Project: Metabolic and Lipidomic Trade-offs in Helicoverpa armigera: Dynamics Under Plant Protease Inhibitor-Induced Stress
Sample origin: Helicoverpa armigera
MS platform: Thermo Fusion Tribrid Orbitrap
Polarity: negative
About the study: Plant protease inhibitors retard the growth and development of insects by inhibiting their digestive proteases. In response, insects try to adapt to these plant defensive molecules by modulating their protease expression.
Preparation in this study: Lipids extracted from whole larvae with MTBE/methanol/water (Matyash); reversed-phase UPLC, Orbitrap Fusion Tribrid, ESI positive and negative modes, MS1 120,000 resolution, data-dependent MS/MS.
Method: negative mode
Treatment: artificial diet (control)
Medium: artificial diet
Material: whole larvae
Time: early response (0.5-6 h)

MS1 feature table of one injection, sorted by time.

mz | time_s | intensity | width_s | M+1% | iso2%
1026.5265 | 753 | 5.9e4 | 12 | 58 | -
912.5974 | 753 | 5.2e4 | 20 | 60 | -
889.6271 | 753 | 3.7e4 | 20 | 55 | -
815.6016 | 753 | 3.4e4 | 20 | - | -
665.5378 | 753 | 3.1e4 | 12 | 40 | -
754.6184 | 753 | 2.8e4 | 12 | - | -
1094.5136 | 753 | 2.8e4 | 11 | 63 | -
948.5167 | 753 | 2.2e4 | 38 | - | -
980.5853 | 753 | 1.7e4 | 18 | 65 | -
957.6139 | 753 | 1.2e4 | 21 | - | -
467.4475 | 755 | 4.5e4 | 9 | 31 | -
754.5381 | 755 | 3.9e4 | 12 | - | -
655.5087 | 755 | 2.8e4 | 12 | - | -
563.5057 | 755 | 1.9e4 | 21 | - | -
1016.5016 | 755 | 1.5e4 | 25 | - | -
1162.5119 | 755 | 1.4e4 | 30 | - | -
609.5119 | 755 | 1.1e4 | 16 | - | -
950.7404 | 755 | 1.1e4 | 9 | 74 | -
828.6583 | 757 | 2.6e4 | 11 | - | -
610.5782 | 757 | 2.5e4 | 12 | 43 | -
975.7524 | 757 | 1.7e4 | 20 | - | -
840.5745 | 758 | 7.8e4 | 14 | 42 | -
960.5544 | 758 | 7.2e4 | 32 | 49 | -
759.6011 | 758 | 7.2e4 | 16 | 19 | -
748.5727 | 758 | 5.7e4 | 14 | 44 | -
846.6676 | 758 | 5.0e4 | 14 | 44 | -
792.6339 | 758 | 5.0e4 | 16 | - | -
814.5515 | 758 | 4.4e4 | 16 | 38 | 17
702.5819 | 758 | 3.3e4 | 12 | - | -
1189.7651 | 758 | 2.9e4 | 43 | 52 | -
634.5792 | 758 | 2.4e4 | 11 | - | -
1029.5453 | 758 | 1.8e4 | 34 | - | -
884.5358 | 758 | 8.7e3 | 16 | - | -
658.5561 | 760 | 4.9e4 | 16 | 42 | -
724.5725 | 760 | 3.7e4 | 14 | 62 | -
1097.5313 | 760 | 2.0e4 | 9 | - | -
622.5785 | 760 | 1.3e4 | 13 | - | -
950.5272 | 760 | 1.3e4 | 25 | - | -
955.7264 | 760 | 1.3e4 | 32 | - | -
684.6060 | 760 | 1.2e4 | 9 | - | -
704.5785 | 760 | 8.5e3 | 9 | - | -
650.5740 | 762 | 6.8e4 | 14 | 44 | -
1002.7547 | 762 | 6.7e4 | 16 | 54 | -
976.7377 | 762 | 6.3e4 | 16 | 62 | -
780.5938 | 762 | 4.7e4 | 16 | 58 | -
736.5726 | 762 | 2.4e4 | 11 | - | -
451.4527 | 762 | 1.3e4 | 9 | - | -
886.7521 | 764 | 1.0e4 | 11 | - | -
495.4424 | 764 | 9.9e3 | 11 | - | -
901.6271 | 766 | 4.6e4 | 20 | 61 | -
832.5620 | 766 | 3.7e4 | 18 | 31 | -
866.5903 | 766 | 3.5e4 | 14 | 45 | -
706.5618 | 766 | 2.8e4 | 14 | 37 | -
942.5674 | 766 | 2.2e4 | 20 | - | -
801.5213 | 766 | 2.0e4 | 16 | 64 | -
666.6048 | 766 | 1.5e4 | 18 | - | -
969.6154 | 766 | 1.5e4 | 16 | 53 | -
832.5489 | 766 | 1.2e4 | 18 | - | -
1070.7420 | 766 | 1.2e4 | 13 | - | -
710.5961 | 766 | 1.1e4 | 20 | - | -
755.5168 | 766 | 9.5e3 | 14 | - | -
1018.5136 | 766 | 9.4e3 | 20 | - | -
768.5927 | 767 | 7.3e4 | 13 | 50 | -
527.4478 | 767 | 6.9e4 | 13 | 38 | -
913.6274 | 767 | 5.8e4 | 20 | 54 | -
744.5928 | 767 | 3.8e4 | 14 | 57 | -
884.6019 | 767 | 3.1e4 | 18 | 50 | -
981.6147 | 767 | 2.7e4 | 16 | 50 | -
833.5632 | 767 | 1.8e4 | 18 | - | -
794.6052 | 767 | 1.5e4 | 7 | - | -
836.5788 | 767 | 1.3e4 | 14 | - | -
1049.6029 | 767 | 1.1e4 | 18 | - | -
737.5955 | 767 | 1.1e4 | 9 | - | -
934.5776 | 767 | 1.0e4 | 14 | - | -
916.5682 | 767 | 1.0e4 | 11 | - | -
208.1516 | 767 | 9.6e3 | 18 | - | -
1104.5581 | 769 | 7.1e4 | 23 | 46 | 18
874.5806 | 769 | 6.3e4 | 20 | 49 | 14
890.5686 | 769 | 4.8e4 | 13 | 47 | -
1172.5458 | 769 | 3.4e4 | 25 | 48 | -
958.5553 | 769 | 3.3e4 | 14 | 42 | -
1010.5545 | 769 | 1.3e4 | 16 | - | -
952.5875 | 769 | 1.2e4 | 20 | - | -
1007.5920 | 771 | 5.5e4 | 22 | 49 | -
806.6375 | 771 | 4.4e4 | 13 | 17 | -
861.5882 | 771 | 2.4e4 | 25 | - | -
1026.5444 | 771 | 2.3e4 | 16 | 59 | -
943.5715 | 771 | 1.2e4 | 16 | - | -
706.6003 | 771 | 9.5e3 | 11 | - | -
714.6272 | 773 | 7.1e4 | 13 | 53 | -
630.5611 | 773 | 6.7e4 | 14 | 37 | 25
680.6196 | 773 | 4.3e4 | 14 | 55 | -
770.6087 | 773 | 3.8e4 | 9 | 37 | -
660.5714 | 773 | 3.3e4 | 14 | 49 | 34
1075.5792 | 773 | 3.1e4 | 22 | 54 | -
708.5776 | 773 | 2.2e4 | 11 | 47 | -
929.5762 | 773 | 2.0e4 | 18 | 41 | -
738.5871 | 773 | 1.7e4 | 11 | 55 | -
786.6030 | 773 | 1.5e4 | 14 | - | -
997.5635 | 773 | 1.1e4 | 25 | - | -
